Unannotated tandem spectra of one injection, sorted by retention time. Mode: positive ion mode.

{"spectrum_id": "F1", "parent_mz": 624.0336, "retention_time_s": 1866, "ions": [[622.0283,100],[540.0051,13],[393.9695,9],[477.9886,8],[331.9529,7],[475.9931,7],[455.9867,6],[413.9767,5],[558.0156,5],[289.9423,5]]}

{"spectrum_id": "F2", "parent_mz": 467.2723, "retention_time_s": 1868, "ions": [[467.2724,100],[165.0484,76],[164.0397,10],[132.0672,8],[121.1023,7],[166.0538,6],[283.1702,5],[269.2470,4],[107.0862,4],[133.0997,3]]}

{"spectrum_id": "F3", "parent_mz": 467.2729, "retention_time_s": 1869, "ions": [[165.0479,100],[467.2722,90],[164.0402,8],[160.1240,6],[119.0862,5],[95.0867,5],[107.0849,5],[109.0648,5],[135.1182,5],[121.1021,5]]}

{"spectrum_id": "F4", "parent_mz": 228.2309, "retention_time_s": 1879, "ions": [[228.2321,100],[172.1700,13],[130.1214,8],[125.0716,7],[210.1208,7],[182.1271,7],[130.1595,7],[200.0823,6],[185.9227,6],[97.1011,6]]}

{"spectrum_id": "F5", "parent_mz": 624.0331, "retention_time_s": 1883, "ions": [[622.0281,100],[393.9704,12],[540.0060,11],[477.9894,10],[413.9763,8],[331.9529,8],[455.9873,7],[475.9930,7],[351.9596,6],[289.9434,5]]}

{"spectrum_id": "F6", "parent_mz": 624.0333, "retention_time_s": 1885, "ions": [[622.0294,100],[540.0057,14],[393.9708,8],[477.9888,8],[413.9769,7],[455.9870,7],[558.0166,6],[475.9938,6],[331.9543,6],[624.0331,5]]}

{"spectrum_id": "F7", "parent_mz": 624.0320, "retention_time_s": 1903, "ions": [[622.0297,100],[540.0067,11],[393.9709,9],[477.9904,8],[475.9943,7],[413.9763,6],[455.9884,5],[331.9526,5],[624.0348,5],[289.9436,5]]}

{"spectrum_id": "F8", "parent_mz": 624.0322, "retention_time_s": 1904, "ions": [[622.0288,100],[540.0063,11],[477.9904,8],[475.9936,8],[393.9706,7],[455.9871,6],[331.9530,6],[413.9764,6],[351.9606,5],[558.0160,5]]}

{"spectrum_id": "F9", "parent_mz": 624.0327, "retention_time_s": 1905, "ions": [[622.0283,100],[540.0050,11],[393.9703,8],[477.9883,7],[455.9865,7],[475.9930,6],[331.9538,6],[558.0169,6],[624.0338,5],[329.9570,5]]}

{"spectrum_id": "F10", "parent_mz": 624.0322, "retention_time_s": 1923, "ions": [[622.0292,100],[540.0056,12],[393.9707,9],[477.9896,8],[331.9529,7],[475.9945,6],[413.9770,5],[289.9435,5],[558.0174,5],[455.9876,5]]}

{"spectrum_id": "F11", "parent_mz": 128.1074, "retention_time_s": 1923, "ions": [[128.1079,100],[86.0993,11],[98.9823,9],[84.0804,7],[83.0849,7],[110.0597,5],[84.0446,5]]}

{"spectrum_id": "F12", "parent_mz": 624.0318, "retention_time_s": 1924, "ions": [[622.0289,100],[540.0062,12],[393.9704,10],[475.9942,7],[477.9882,6],[413.9763,6],[558.0150,5],[331.9531,5],[624.0339,5],[289.9437,4]]}

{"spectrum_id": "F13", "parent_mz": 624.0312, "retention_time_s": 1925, "ions": [[622.0285,100],[540.0060,12],[393.9699,9],[477.9880,7],[331.9531,7],[413.9760,7],[475.9922,7],[289.9434,6],[558.0167,6],[455.9879,5]]}

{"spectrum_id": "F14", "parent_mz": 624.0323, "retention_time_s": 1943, "ions": [[622.0280,100],[540.0053,11],[393.9693,9],[475.9937,9],[477.9889,8],[331.9530,7],[413.9764,6],[455.9866,6],[415.9721,5],[558.0165,5]]}

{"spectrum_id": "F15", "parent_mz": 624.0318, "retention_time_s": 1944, "ions": [[622.0283,100],[540.0054,11],[393.9705,7],[475.9924,7],[477.9887,6],[331.9531,5],[413.9768,5],[624.0342,5],[455.9858,4],[287.9478,4]]}

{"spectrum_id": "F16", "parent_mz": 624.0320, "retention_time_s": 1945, "ions": [[622.0281,100],[540.0043,11],[393.9698,8],[475.9928,6],[331.9539,6],[477.9892,6],[413.9756,5],[558.0140,5],[624.0352,5],[455.9862,5]]}

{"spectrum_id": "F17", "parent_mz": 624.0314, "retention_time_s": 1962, "ions": [[622.0280,100],[540.0049,11],[477.9876,7],[393.9701,7],[413.9756,5],[331.9533,5],[475.9926,4],[558.0165,4],[624.0322,4],[455.9857,4]]}

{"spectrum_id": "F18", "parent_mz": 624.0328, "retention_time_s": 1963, "ions": [[622.0278,100],[393.9698,10],[540.0051,10],[455.9861,7],[475.9937,7],[558.0150,6],[477.9880,6],[413.9760,6],[289.9421,6],[331.9528,6]]}

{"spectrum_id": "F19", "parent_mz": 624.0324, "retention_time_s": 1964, "ions": [[622.0277,100],[540.0057,11],[475.9926,9],[393.9701,8],[331.9532,7],[477.9890,6],[413.9759,5],[558.0154,5],[289.9430,5],[455.9858,5]]}

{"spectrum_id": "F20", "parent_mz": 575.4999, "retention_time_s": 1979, "ions": [[575.5015,100],[81.0704,10],[283.1925,9],[300.2877,8],[344.1209,8],[506.2291,8],[95.0855,8],[263.2334,8],[91.0559,8],[220.0644,8]]}

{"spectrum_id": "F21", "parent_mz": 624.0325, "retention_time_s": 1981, "ions": [[622.0276,100],[540.0051,11],[393.9690,9],[477.9887,8],[413.9763,6],[331.9535,6],[558.0156,5],[475.9938,5],[455.9861,5],[289.9434,5]]}

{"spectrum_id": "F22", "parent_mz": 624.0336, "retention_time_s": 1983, "ions": [[622.0281,100],[540.0055,12],[393.9702,10],[475.9923,7],[331.9530,7],[413.9763,7],[558.0161,7],[455.9868,6],[477.9885,6],[289.9422,5]]}

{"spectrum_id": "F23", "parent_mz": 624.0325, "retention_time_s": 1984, "ions": [[622.0278,100],[393.9693,13],[540.0051,12],[475.9936,8],[477.9881,7],[413.9770,7],[331.9537,7],[289.9425,6],[455.9863,5],[558.0162,5]]}

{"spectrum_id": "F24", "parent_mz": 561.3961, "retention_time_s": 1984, "ions": [[561.3960,100],[492.2494,3],[241.2133,3],[280.2636,3],[162.0121,3],[125.0974,2],[185.0800,2],[135.1159,2],[213.1839,2],[223.1291,2]]}

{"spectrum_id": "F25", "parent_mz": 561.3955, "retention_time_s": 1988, "ions": [[561.3970,100],[94.0652,5],[187.1474,5],[214.1140,5],[169.0263,4],[263.2329,4],[163.0311,4],[102.0760,4],[273.1484,4],[112.0747,3]]}

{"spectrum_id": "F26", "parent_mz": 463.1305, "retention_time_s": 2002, "ions": [[223.0639,100],[299.0613,89],[225.0429,88],[297.0827,31],[207.0318,23],[281.0496,18],[226.0440,16],[355.0706,15],[224.0647,14],[167.0544,11]]}

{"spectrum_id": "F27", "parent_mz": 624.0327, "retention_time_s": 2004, "ions": [[622.0277,100],[540.0049,11],[393.9694,10],[331.9533,8],[413.9743,7],[351.9579,7],[475.9935,7],[477.9883,6],[558.0156,5],[245.9352,5]]}

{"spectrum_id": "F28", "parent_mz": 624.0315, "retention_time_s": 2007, "ions": [[622.0284,100],[540.0062,14],[477.9887,10],[393.9704,9],[475.9932,9],[331.9536,8],[413.9760,8],[455.9879,8],[558.0161,7],[289.9426,6]]}

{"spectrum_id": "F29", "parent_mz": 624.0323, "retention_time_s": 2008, "ions": [[622.0291,100],[540.0068,13],[477.9895,8],[475.9925,7],[393.9707,7],[331.9533,7],[413.9773,6],[455.9878,6],[558.0154,5],[624.0324,5]]}

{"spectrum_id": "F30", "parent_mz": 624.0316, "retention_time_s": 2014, "ions": [[622.0277,100],[540.0057,15],[393.9700,10],[475.9912,8],[413.9757,7],[558.0170,6],[331.9523,5],[477.9876,5],[351.9593,5],[455.9862,5]]}

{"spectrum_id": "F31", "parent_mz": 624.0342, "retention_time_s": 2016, "ions": [[622.0286,100],[540.0063,12],[331.9529,8],[393.9697,7],[455.9871,7],[477.9896,7],[475.9923,7],[558.0161,7],[624.0333,6],[413.9757,6]]}

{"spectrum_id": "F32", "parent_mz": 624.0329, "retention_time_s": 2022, "ions": [[622.0287,100],[540.0067,14],[393.9702,11],[477.9896,8],[475.9936,8],[289.9430,7],[455.9861,7],[558.0141,6],[413.9756,6],[331.9533,6]]}

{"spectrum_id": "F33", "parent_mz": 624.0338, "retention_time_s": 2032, "ions": [[622.0283,100],[540.0052,12],[393.9703,10],[477.9883,8],[475.9914,8],[415.9716,6],[455.9853,6],[413.9763,5],[289.9433,5],[331.9526,5]]}

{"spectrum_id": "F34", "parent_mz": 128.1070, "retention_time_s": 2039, "ions": [[128.1072,100],[86.0969,25],[84.0198,11],[82.0478,10],[99.0558,10],[111.0531,8]]}

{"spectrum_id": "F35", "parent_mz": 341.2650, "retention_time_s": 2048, "ions": [[341.2662,100],[138.1336,9],[227.1285,9],[301.1400,8],[119.0893,8],[310.3170,8],[322.1680,8],[107.0846,8],[69.0678,8],[123.1175,8]]}

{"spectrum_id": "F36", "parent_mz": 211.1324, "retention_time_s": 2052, "ions": [[211.1329,100],[55.0541,13],[139.0399,8],[141.0560,7],[98.0350,6],[135.1184,6],[100.0756,6],[125.0243,5],[69.0336,5],[127.0387,5]]}

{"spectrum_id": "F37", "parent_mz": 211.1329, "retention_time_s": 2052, "ions": [[211.1327,100],[127.0401,10],[126.0302,9],[139.0761,9],[141.0551,9],[120.0795,8],[95.0826,7],[167.0720,7],[153.0686,7],[103.9553,7]]}

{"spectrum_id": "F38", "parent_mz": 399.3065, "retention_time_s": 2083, "ions": [[399.3086,100],[149.1324,10],[101.0704,10],[119.0860,7],[297.2173,7],[141.1230,7],[307.1451,7],[107.0882,6],[96.0882,6],[73.0650,6]]}

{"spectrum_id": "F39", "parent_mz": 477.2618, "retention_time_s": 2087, "ions": [[408.1925,100],[349.1438,48],[353.1399,37],[293.0801,34],[409.1970,26],[281.0794,22],[294.0855,17],[289.0842,17],[321.1091,16],[477.2635,14]]}

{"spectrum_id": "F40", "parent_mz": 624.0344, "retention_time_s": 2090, "ions": [[622.0278,100],[540.0035,11],[393.9698,9],[477.9887,8],[331.9529,8],[475.9917,7],[455.9861,7],[413.9762,6],[289.9428,5],[290.9271,5]]}

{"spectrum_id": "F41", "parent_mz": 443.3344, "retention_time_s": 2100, "ions": [[443.3329,100],[441.3221,8],[98.1036,7],[101.0725,7],[205.1210,6],[122.1038,6],[152.1139,6],[133.1007,5],[187.1110,5],[310.3097,5]]}

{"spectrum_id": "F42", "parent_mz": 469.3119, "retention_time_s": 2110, "ions": [[469.3128,100],[83.0852,7],[135.1177,6],[283.1745,6],[93.0699,5],[239.0935,4],[159.1151,4],[191.1818,4],[257.0468,4],[201.0911,4]]}

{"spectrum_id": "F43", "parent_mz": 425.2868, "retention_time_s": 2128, "ions": [[425.2871,100],[135.1162,3],[95.0856,3],[151.0958,3],[105.0702,3],[407.3605,3],[167.0337,2],[300.1516,2],[204.1831,2],[322.3149,2]]}

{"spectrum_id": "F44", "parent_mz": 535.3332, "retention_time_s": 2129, "ions": [[165.0482,100],[535.3347,62],[107.0861,11],[166.0520,10],[93.0692,10],[95.0867,9],[135.1172,4],[133.1003,4],[164.0402,4],[79.0548,3]]}

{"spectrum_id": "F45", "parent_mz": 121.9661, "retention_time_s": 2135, "ions": [[62.9289,100],[121.9680,89],[95.0488,87],[111.0419,79],[120.0815,68],[107.0732,41],[103.9550,40]]}

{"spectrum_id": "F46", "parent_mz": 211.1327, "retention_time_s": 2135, "ions": [[211.1340,100],[167.0745,17],[127.0399,15],[143.0332,12],[67.0552,8],[98.0593,8],[110.1070,8],[58.0060,8],[86.0029,8],[93.0569,8]]}

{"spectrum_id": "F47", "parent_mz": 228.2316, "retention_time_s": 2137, "ions": [[228.2325,100],[91.0542,17],[128.1059,15],[119.0855,9],[133.1026,9],[81.0323,9],[74.0614,9],[189.9698,8],[167.0699,7],[196.1226,7]]}

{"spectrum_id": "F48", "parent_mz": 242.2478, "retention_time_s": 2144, "ions": [[242.2486,100],[130.1223,10],[71.0840,8],[88.0783,8],[81.0709,7],[114.0954,7],[225.1134,7],[91.0543,6],[102.1285,6],[149.1324,6]]}

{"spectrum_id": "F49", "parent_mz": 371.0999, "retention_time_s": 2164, "ions": [[285.0099,100],[355.0692,97],[91.0580,90],[299.0623,55],[268.9809,48],[356.2113,42],[303.0233,40],[266.9986,40],[356.0704,34],[286.0100,32]]}

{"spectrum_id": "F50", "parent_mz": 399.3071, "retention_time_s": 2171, "ions": [[399.3073,100],[109.0670,6],[123.1174,4],[109.1009,4],[123.0795,4],[340.2800,3],[280.2664,3],[176.1533,3],[111.1164,3],[221.2257,3]]}

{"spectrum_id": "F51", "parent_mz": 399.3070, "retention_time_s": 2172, "ions": [[399.3087,100],[95.0862,4],[97.0660,4],[163.1119,4],[340.2828,4],[135.1160,3],[141.0911,3],[279.2292,3],[145.1028,3],[55.0532,3]]}

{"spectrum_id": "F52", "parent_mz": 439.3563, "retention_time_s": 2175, "ions": [[439.3568,100],[55.0548,12],[149.0938,12],[93.0691,12],[137.1313,10],[239.1481,9],[111.0823,7],[123.1176,7],[61.0533,6],[129.0576,6]]}

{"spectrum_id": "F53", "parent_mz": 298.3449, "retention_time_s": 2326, "ions": [[298.3463,100],[74.0973,11],[46.0654,3],[135.1179,3]]}

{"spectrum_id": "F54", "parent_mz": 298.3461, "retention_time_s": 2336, "ions": [[298.3462,100],[46.0657,11],[282.0828,4]]}

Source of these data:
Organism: Stereospermum acuminatissimum
Study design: Dereplication of iridoid-type compounds in an extract of Stereospermum acuminatissimum using GNPS molecular networking.
Study: extraction of irridoids from stereospermum genus.
MassIVE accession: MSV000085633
